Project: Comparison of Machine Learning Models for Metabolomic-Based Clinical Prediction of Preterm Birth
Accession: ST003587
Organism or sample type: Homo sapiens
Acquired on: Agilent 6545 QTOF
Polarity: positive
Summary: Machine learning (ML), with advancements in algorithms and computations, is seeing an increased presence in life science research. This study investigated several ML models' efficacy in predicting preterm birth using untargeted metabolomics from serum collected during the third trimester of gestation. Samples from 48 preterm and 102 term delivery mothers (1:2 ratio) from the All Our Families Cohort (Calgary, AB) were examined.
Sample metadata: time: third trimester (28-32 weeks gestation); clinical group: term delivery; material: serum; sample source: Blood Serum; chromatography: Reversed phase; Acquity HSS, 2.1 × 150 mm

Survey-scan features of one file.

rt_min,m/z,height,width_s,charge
4.23,614.780,1.6e3,3,2
4.23,123.080,9.3e2,16,-
4.23,235.093,2.7e3,6,1
4.23,287.144,1.9e3,5,1
4.23,415.511,1.8e3,3,3
4.23,521.748,1.0e3,3,2
4.23,311.885,9.2e2,3,-
4.24,402.234,3.9e3,4,1
4.24,362.240,1.4e3,4,-
4.24,652.366,4.7e3,15,1
4.24,353.490,1.3e3,3,3
4.25,767.429,5.8e3,8,1
4.25,116.049,3.4e3,6,-
4.25,705.392,1.7e3,11,1
4.25,635.350,1.3e3,7,1
4.25,723.402,8.4e2,12,-
4.25,129.091,8.3e2,4,-
4.25,279.169,8.1e2,3,-
4.25,277.095,6.0e3,6,-
4.25,675.815,3.2e3,3,2
4.25,811.455,1.5e3,12,-
4.25,670.376,1.5e3,14,-
4.25,200.092,9.1e2,3,-
4.25,361.151,8.7e2,4,-
4.26,632.300,1.4e3,4,2
4.26,253.141,1.3e3,4,-
4.26,207.062,1.1e3,11,-
4.26,364.221,7.9e2,13,2
4.27,229.104,3.1e3,8,-
4.27,179.154,1.5e3,3,-
4.28,209.078,3.3e3,8,-
4.28,175.072,1.1e3,6,-
4.28,269.098,1.0e3,7,-
4.28,153.067,8.3e2,5,-
4.28,245.135,4.3e3,3,1
4.28,208.094,1.5e3,3,-
4.28,162.127,1.4e3,4,-
4.29,177.051,2.1e3,4,-
4.29,152.070,1.8e3,4,-
4.29,267.178,9.4e2,6,-
